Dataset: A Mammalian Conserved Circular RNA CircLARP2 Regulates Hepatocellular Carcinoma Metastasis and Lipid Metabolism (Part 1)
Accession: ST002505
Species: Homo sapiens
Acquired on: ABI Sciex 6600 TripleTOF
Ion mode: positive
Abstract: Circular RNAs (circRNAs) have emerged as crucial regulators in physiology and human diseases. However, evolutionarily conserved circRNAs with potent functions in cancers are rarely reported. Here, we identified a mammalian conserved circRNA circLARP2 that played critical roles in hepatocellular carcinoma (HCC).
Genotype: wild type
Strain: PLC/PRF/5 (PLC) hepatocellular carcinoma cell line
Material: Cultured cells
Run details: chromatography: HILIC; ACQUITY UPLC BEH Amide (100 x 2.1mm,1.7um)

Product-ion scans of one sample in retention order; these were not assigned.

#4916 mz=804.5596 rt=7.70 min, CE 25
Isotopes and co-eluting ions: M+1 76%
Peak: 86.097 / 4
Peak: 184.073 / 100
Peak: 339.289 / 8
Peak: 340.292 / 6
Peak: 385.272 / 2
Peak: 386.276 / 3
Peak: 621.501 / 4
Peak: 745.491 / 2
Peak: 804.552 / 6

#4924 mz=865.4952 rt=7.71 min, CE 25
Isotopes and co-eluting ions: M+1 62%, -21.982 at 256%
Peak: 184.073 / 4
Peak: 286.991 / 2
Peak: 463.219 / 78
Peak: 509.203 / 69
Peak: 865.494 / 100

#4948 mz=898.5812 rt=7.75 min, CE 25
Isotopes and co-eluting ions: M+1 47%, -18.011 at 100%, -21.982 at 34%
Peak: 86.097 / 1
Peak: 104.107 / 1
Peak: 184.073 / 1
Peak: 736.529 / 2
Peak: 898.584 / 100

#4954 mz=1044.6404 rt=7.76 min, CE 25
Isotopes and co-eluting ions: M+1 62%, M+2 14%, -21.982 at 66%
Peak: 882.589 / 10
Peak: 1044.641 / 100

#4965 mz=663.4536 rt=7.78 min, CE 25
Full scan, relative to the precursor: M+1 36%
Peak: 81.070 / 2
Peak: 184.073 / 79
Peak: 185.077 / 14
Peak: 383.140 / 2
Peak: 439.202 / 18
Peak: 495.265 / 100
Peak: 539.445 / 3
Peak: 551.327 / 77
Peak: 607.390 / 44

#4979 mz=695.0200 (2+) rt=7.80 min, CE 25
Peak: 86.097 / 23
Peak: 104.107 / 6
Peak: 184.073 / 15
Peak: 236.237 / 3
Peak: 252.231 / 6
Peak: 280.263 / 7
Peak: 448.781 / 15
Peak: 449.283 / 8
Peak: 474.466 / 33
Peak: 475.470 / 15
Peak: 492.476 / 35
Peak: 493.480 / 16
Peak: 654.417 / 9
Peak: 655.418 / 3
Peak: 664.979 / 17
Peak: 665.481 / 32
Peak: 665.982 / 9
Peak: 695.017 / 100
Peak: 778.406 / 6
Peak: 837.481 / 45
Peak: 838.484 / 28
Peak: 839.487 / 4

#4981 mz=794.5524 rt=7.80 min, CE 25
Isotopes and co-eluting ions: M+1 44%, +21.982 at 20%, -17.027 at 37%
Peak: 86.097 / 5
Peak: 104.107 / 3
Peak: 184.073 / 100
Peak: 222.089 / 6
Peak: 341.121 / 2
Peak: 354.130 / 3
Peak: 495.439 / 2
Peak: 735.448 / 2

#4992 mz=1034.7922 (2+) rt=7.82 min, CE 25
Peak: 86.097 / 14
Peak: 104.107 / 6
Peak: 146.981 / 6
Peak: 184.073 / 6
Peak: 514.459 / 51
Peak: 515.461 / 19
Peak: 516.463 / 2
Peak: 638.451 / 83
Peak: 639.454 / 32
Peak: 640.459 / 4
Peak: 697.524 / 100
Peak: 698.527 / 47
Peak: 699.529 / 5
Peak: 1372.050 / 3
Peak: 1373.059 / 5

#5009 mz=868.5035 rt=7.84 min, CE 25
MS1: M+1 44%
Peak: 86.097 / 22
Peak: 104.107 / 4
Peak: 146.981 / 22
Peak: 184.073 / 20
Peak: 216.109 / 2
Peak: 339.290 / 3
Peak: 340.292 / 3
Peak: 474.463 / 3
Peak: 513.236 / 2
Peak: 595.472 / 11
Peak: 617.452 / 100
Peak: 741.445 / 71
Peak: 800.518 / 99
Peak: 822.430 / 2

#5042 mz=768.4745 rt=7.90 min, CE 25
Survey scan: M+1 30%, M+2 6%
Peak: 86.097 / 13
Peak: 146.981 / 47
Peak: 184.073 / 12
Peak: 185.077 / 2
Peak: 495.440 / 18
Peak: 517.422 / 38
Peak: 641.414 / 48
Peak: 644.470 / 2
Peak: 700.487 / 100

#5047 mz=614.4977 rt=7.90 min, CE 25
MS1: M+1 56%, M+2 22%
Peak: 89.060 / 1
Peak: 133.085 / 1
Peak: 264.267 / 1
Peak: 312.325 / 34
Peak: 614.498 / 100

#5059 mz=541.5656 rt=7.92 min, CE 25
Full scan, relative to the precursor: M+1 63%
Peak: 256.263 / 100
Peak: 284.294 / 57
Peak: 312.325 / 100
Peak: 541.565 / 63
